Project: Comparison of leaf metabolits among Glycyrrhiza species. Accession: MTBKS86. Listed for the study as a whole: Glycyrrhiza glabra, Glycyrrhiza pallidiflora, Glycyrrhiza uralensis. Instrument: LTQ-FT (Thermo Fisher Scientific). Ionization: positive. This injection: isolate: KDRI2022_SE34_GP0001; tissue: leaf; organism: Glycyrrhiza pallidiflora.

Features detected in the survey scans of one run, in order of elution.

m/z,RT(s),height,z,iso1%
387.191,1560,1.4e5,1,23
391.197,1560,1.1e5,1,20
1123.679,1560,1.1e5,1,71
791.369,1561,1.2e5,1,37
405.173,1565,3.2e5,1,10
400.218,1565,2.1e5,1,18
565.156,1565,1.8e5,-,-
782.403,1565,1.3e5,1,41
451.123,1566,2.8e5,1,31
787.358,1566,1.5e5,1,36
855.291,1569,1.0e5,1,40
389.217,1573,2.6e5,1,22
473.106,1573,2.5e5,1,18
411.199,1573,1.5e5,1,20
773.214,1575,2.0e5,1,46
413.215,1593,2.2e5,1,22
391.233,1593,1.2e5,1,19
373.222,1593,1.0e5,-,-
408.259,1594,1.2e5,1,23
235.180,1597,1.1e5,1,18
565.156,1600,1.0e6,1,27
565.134,1600,1.9e5,1,22
587.137,1600,1.4e5,1,20
235.181,1604,1.2e5,-,-
487.145,1607,1.1e5,1,16
867.215,1609,1.8e5,1,53
469.132,1615,2.0e5,1,20
464.177,1615,1.8e5,1,20
376.038,1617,2.2e5,1,23
497.163,1622,1.4e5,1,21
492.208,1622,1.2e5,1,24
1151.287,1632,2.0e5,-,-
584.129,1632,1.5e5,-,-
282.572,1633,4.8e5,1,2
282.578,1633,3.0e5,2,28
376.038,1633,1.9e5,-,-
565.155,1635,7.6e6,1,31
565.134,1635,1.6e6,1,30
1129.305,1635,5.9e5,1,59
566.151,1635,2.6e5,1,12
566.170,1635,2.3e5,1,17
282.580,1636,3.2e5,2,26
282.582,1636,1.5e5,2,26
282.572,1637,4.5e5,2,18
565.166,1639,5.9e5,-,-
282.576,1639,1.8e5,2,23
565.175,1639,1.2e5,-,-
1152.290,1640,1.4e5,-,-
587.138,1642,5.6e5,1,23
376.038,1642,2.0e5,-,-
235.181,1642,1.3e5,1,14
584.631,1643,1.2e5,1,13
376.038,1655,2.1e5,-,-
412.218,1657,7.3e5,1,18
417.173,1657,4.7e5,1,18
811.359,1657,4.7e5,1,32
806.403,1657,4.6e5,1,33
395.191,1657,1.5e5,1,17
412.206,1657,1.5e5,1,21
811.342,1657,1.1e5,1,37
789.377,1657,1.1e5,1,44
806.360,1657,1.0e5,1,37
811.315,1657,1.0e5,1,39
389.217,1659,1.7e5,1,18
355.102,1661,3.8e5,-,-
595.166,1664,1.4e5,1,42
355.103,1666,1.7e5,-,-
757.220,1668,3.1e5,1,28
779.202,1668,1.1e5,1,28
235.181,1670,1.2e5,-,-
376.038,1677,2.4e5,-,-
439.158,1678,2.1e5,1,18
434.202,1680,2.5e5,1,29
409.184,1681,2.5e5,1,24
404.228,1681,2.3e5,1,27
565.156,1683,1.0e6,1,26
627.156,1683,4.4e5,1,23
579.150,1683,2.5e5,1,31
565.134,1683,1.8e5,1,22
587.138,1685,1.8e5,1,20
235.181,1690,1.2e5,-,-
595.166,1693,1.2e5,1,38
426.176,1696,2.2e5,1,26
431.132,1696,1.4e5,-,-
235.181,1697,1.1e5,-,-
493.134,1703,1.1e5,1,21
412.206,1704,1.5e5,1,20
412.218,1706,7.2e5,1,18
417.173,1706,6.6e5,-,-
811.359,1706,6.2e5,1,37
806.403,1706,4.9e5,1,33
811.342,1706,1.6e5,1,36
811.315,1706,1.6e5,1,37
417.161,1706,1.3e5,1,16
611.257,1706,1.3e5,2,66
806.388,1706,1.2e5,1,32
806.360,1706,1.1e5,1,38
378.035,1710,1.8e5,-,-
376.038,1718,2.3e5,-,-
492.244,1720,2.2e5,1,26
497.200,1720,2.1e5,1,20
713.157,1724,3.4e5,1,22
565.156,1735,1.0e5,1,22
473.202,1738,1.6e5,1,36
495.184,1740,2.7e5,1,28
490.229,1740,2.3e5,1,28
481.098,1744,2.2e5,1,22
499.215,1744,1.2e5,1,22
347.168,1744,1.2e5,1,23
535.145,1746,2.8e5,1,20
494.260,1746,1.1e5,1,20
697.162,1751,4.1e5,1,36
235.181,1753,1.2e5,-,-
449.108,1769,1.3e5,1,30
535.136,1773,1.6e5,1,36
535.145,1776,3.1e6,1,22
557.127,1776,6.1e5,1,20
535.126,1776,5.7e5,1,21
1069.283,1776,2.8e5,1,49
267.567,1776,1.6e5,-,-
1091.265,1776,1.6e5,1,63
554.118,1776,1.2e5,2,55
235.181,1777,1.3e5,-,-
376.038,1794,2.4e5,1,18
599.197,1805,2.9e5,1,34
235.181,1805,1.2e5,1,14
621.180,1805,1.1e5,1,30
492.244,1810,4.0e5,1,29
497.200,1810,2.8e5,1,21
475.218,1810,1.6e5,1,23
457.207,1810,1.4e5,1,20
1243.300,1813,3.4e5,1,69
306.082,1816,1.1e5,-,-
306.076,1816,1.1e5,-,-
611.161,1818,1.1e7,1,23
611.137,1818,1.3e6,1,36
305.581,1818,7.5e5,-,-
1221.318,1818,4.4e5,1,61
376.038,1818,2.1e5,1,22
305.584,1818,1.9e5,2,23
235.181,1818,1.3e5,1,15
203.723,1818,1.3e5,3,26
203.721,1818,1.1e5,3,31
305.574,1821,2.2e5,1,3
305.578,1821,1.6e5,-,-
633.143,1823,6.0e5,1,18
630.135,1823,1.8e5,2,63
633.116,1823,1.2e5,1,20
468.187,1831,1.5e5,1,21
540.244,1836,1.1e5,1,31
545.200,1836,1.1e5,1,32
641.172,1839,1.2e5,1,23
235.181,1844,1.3e5,1,14
535.145,1849,2.5e5,1,22
711.214,1849,1.9e5,1,43
433.113,1869,1.2e5,1,22
432.187,1877,1.6e6,1,20
437.129,1877,2.2e5,1,19
307.102,1877,1.3e5,-,-
437.142,1878,1.2e6,1,23
851.296,1878,1.0e6,1,39
846.340,1878,9.8e5,1,45
829.314,1878,6.5e5,1,34
415.160,1878,4.7e5,1,25
397.149,1878,4.1e5,1,15
432.174,1878,2.8e5,1,21
851.247,1878,2.6e5,1,44
846.324,1878,2.4e5,1,53
851.278,1878,2.3e5,1,44
641.210,1878,2.1e5,2,65
846.293,1878,1.9e5,1,53
829.269,1878,1.6e5,1,40
829.297,1878,1.6e5,1,39
721.256,1878,1.5e5,1,33
378.036,1880,1.7e5,-,-
307.103,1880,1.3e5,-,-
432.193,1882,1.3e5,1,16
437.148,1882,1.1e5,1,19
376.038,1883,2.4e5,-,-
376.038,1890,2.0e5,-,-
465.102,1892,1.9e5,-,-
465.103,1896,5.4e5,-,-
614.245,1897,1.6e5,1,31
619.200,1897,1.3e5,1,22
618.152,1905,1.1e5,1,21
466.106,1906,4.0e5,1,11
1211.307,1908,1.5e5,1,63
595.166,1909,2.9e6,1,42
595.143,1909,6.0e5,1,36
617.148,1909,4.8e5,-,-
1081.245,1909,2.8e5,1,57
1059.263,1909,1.4e5,1,50
1189.325,1909,1.0e5,1,63
465.103,1910,1.6e6,-,-
465.088,1910,2.3e5,1,22
235.181,1912,1.4e5,1,15
487.085,1913,3.0e5,1,17
951.182,1913,1.1e5,1,56
523.348,1932,1.3e5,1,30
235.181,1932,1.2e5,-,-
